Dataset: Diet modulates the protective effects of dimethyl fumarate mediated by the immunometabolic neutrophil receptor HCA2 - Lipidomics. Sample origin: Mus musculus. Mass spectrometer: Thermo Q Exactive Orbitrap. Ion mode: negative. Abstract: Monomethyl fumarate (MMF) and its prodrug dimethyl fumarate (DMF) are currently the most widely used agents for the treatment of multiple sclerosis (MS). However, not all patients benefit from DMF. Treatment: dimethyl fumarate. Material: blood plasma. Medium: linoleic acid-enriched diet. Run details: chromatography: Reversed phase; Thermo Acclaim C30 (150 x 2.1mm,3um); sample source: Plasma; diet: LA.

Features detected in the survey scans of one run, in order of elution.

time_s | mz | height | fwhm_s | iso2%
2202 | 670.901 | 5.6e5 | 11 | -
2202 | 942.851 | 5.3e5 | 8 | -
2202 | 1132.798 | 4.7e5 | 8 | -
2202 | 874.864 | 4.4e5 | 8 | -
2202 | 534.926 | 4.4e5 | 64 | -
2202 | 1078.825 | 4.2e5 | 8 | -
2202 | 1010.839 | 4.2e5 | 8 | -
2202 | 452.923 | 4.1e5 | 10 | -
2202 | 1200.785 | 3.9e5 | 8 | -
2202 | 1146.813 | 3.7e5 | 8 | -
2202 | 1071.818 | 3.4e5 | 10 | -
2202 | 1214.801 | 3.3e5 | 8 | -
2202 | 1282.787 | 3.0e5 | 8 | -
2202 | 1268.770 | 3.0e5 | 8 | -
2202 | 1030.817 | 2.7e5 | 9 | -
2202 | 1037.824 | 2.6e5 | 9 | -
2202 | 1336.758 | 2.4e5 | 8 | -
2202 | 935.844 | 2.4e5 | 8 | -
2202 | 1003.831 | 2.2e5 | 8 | -
2202 | 969.837 | 2.2e5 | 8 | -
2202 | 1418.761 | 2.1e5 | 8 | -
2202 | 1350.776 | 2.1e5 | 8 | -
2202 | 962.829 | 2.1e5 | 8 | -
2202 | 1105.811 | 2.0e5 | 8 | -
2202 | 826.853 | 2.0e5 | 8 | -
2202 | 1098.804 | 1.9e5 | 10 | -
2202 | 1404.744 | 1.8e5 | 8 | -
2202 | 758.866 | 1.8e5 | 8 | -
2202 | 894.842 | 1.8e5 | 8 | -
2202 | 1486.748 | 1.6e5 | 8 | -
2202 | 833.862 | 1.6e5 | 9 | -
2202 | 799.868 | 1.6e5 | 8 | -
2202 | 458.001 | 1.6e5 | 15 | -
2202 | 1173.798 | 1.6e5 | 7 | -
2202 | 1472.734 | 1.6e5 | 11 | -
2202 | 1275.781 | 1.4e5 | 11 | -
2202 | 1241.786 | 1.4e5 | 7 | -
2202 | 684.916 | 1.3e5 | 8 | -
2202 | 765.874 | 1.3e5 | 8 | -
2202 | 867.855 | 1.3e5 | 8 | -
2202 | 888.881 | 1.3e5 | 10 | -
2202 | 1445.746 | 1.3e5 | 11 | -
2202 | 901.850 | 1.2e5 | 9 | -
2202 | 1112.818 | 1.2e5 | 9 | -
2202 | 752.904 | 1.1e5 | 10 | -
2202 | 956.869 | 1.1e5 | 9 | -
2202 | 1384.762 | 1.1e5 | 9 | -
2202 | 1309.770 | 1.1e5 | 7 | -
2202 | 1044.834 | 1.1e5 | 11 | -
2202 | 690.879 | 1.1e5 | 8 | -
2202 | 731.881 | 1.0e5 | 10 | -
2202 | 1540.717 | 1.0e5 | 11 | -
2202 | 820.893 | 1.0e5 | 49 | -
2202 | 1166.791 | 9.9e4 | 10 | -
2202 | 1024.856 | 9.2e4 | 10 | -
2202 | 1092.842 | 9.2e4 | 13 | -
2202 | 697.887 | 8.9e4 | 9 | -
2202 | 532.020 | 8.2e4 | 15 | -
2202 | 908.858 | 8.0e4 | 8 | -
2202 | 548.941 | 7.9e4 | 10 | -
2202 | 840.870 | 7.6e4 | 7 | -
2202 | 772.883 | 7.0e4 | 7 | -
2202 | 398.951 | 6.0e4 | 8 | -
2202 | 1513.732 | 5.5e4 | 9 | -
2202 | 1160.826 | 5.4e4 | 8 | -
2202 | 1296.801 | 5.0e4 | 12 | -
2202 | 605.757 | 4.9e4 | 88 | -
2202 | 606.039 | 4.4e4 | 17 | -
2202 | 1344.267 | 3.8e4 | 11 | -
2206 | 834.849 | 1.4e5 | 15 | -
2206 | 466.938 | 1.4e5 | 14 | -
2206 | 848.866 | 9.4e4 | 11 | -
2206 | 902.838 | 9.1e4 | 15 | -
2206 | 1106.801 | 8.6e4 | 9 | -
2206 | 1256.789 | 8.3e4 | 9 | -
2206 | 970.824 | 8.2e4 | 15 | -
2206 | 1038.813 | 7.7e4 | 9 | -
2206 | 984.840 | 6.6e4 | 10 | -
2206 | 1052.827 | 5.4e4 | 9 | -
2206 | 1188.803 | 5.2e4 | 9 | -
2206 | 918.890 | 5.1e4 | 13 | -
2206 | 1114.805 | 4.9e4 | 9 | -
2206 | 672.859 | 4.8e4 | 14 | -
2206 | 944.815 | 4.7e4 | 10 | -
2208 | 626.875 | 2.4e5 | 5 | -
2208 | 762.850 | 2.3e5 | 5 | -
2208 | 694.863 | 2.0e5 | 6 | -
2208 | 830.838 | 2.0e5 | 6 | -
2208 | 558.887 | 1.5e5 | 5 | -
2208 | 966.814 | 1.2e5 | 5 | -
2208 | 766.862 | 1.2e5 | 13 | -
2208 | 698.874 | 1.2e5 | 13 | -
2208 | 630.887 | 1.0e5 | 13 | -
2208 | 844.855 | 9.1e4 | 5 | -
2208 | 1034.801 | 8.7e4 | 5 | -
2208 | 492.916 | 7.2e4 | 11 | -
2208 | 782.915 | 6.7e4 | 9 | -
2208 | 850.903 | 5.8e4 | 10 | -
2208 | 714.928 | 5.2e4 | 11 | -
2208 | 712.890 | 5.1e4 | 14 | -
2208 | 622.963 | 4.2e4 | 6 | -
2209 | 383.982 | 1.4e5 | 15 | -
2211 | 1065.861 | 4.7e4 | 7 | -
2211 | 666.842 | 4.2e4 | 9 | -
2213 | 469.782 | 2.8e5 | 10 | -
2213 | 483.798 | 2.6e5 | 10 | -
2213 | 498.785 | 2.6e5 | 10 | -
2213 | 500.786 | 2.4e5 | 10 | -
2213 | 352.854 | 2.2e5 | 10 | -
2213 | 512.801 | 2.2e5 | 10 | -
2213 | 366.870 | 1.6e5 | 10 | -
2213 | 674.727 | 1.2e5 | 10 | -
2213 | 394.891 | 7.2e4 | 9 | -
2213 | 553.804 | 5.2e4 | 7 | -
2213 | 336.859 | 4.9e4 | 7 | -
2222 | 547.959 | 4.6e4 | 24 | -
2222 | 650.871 | 4.1e4 | 15 | -
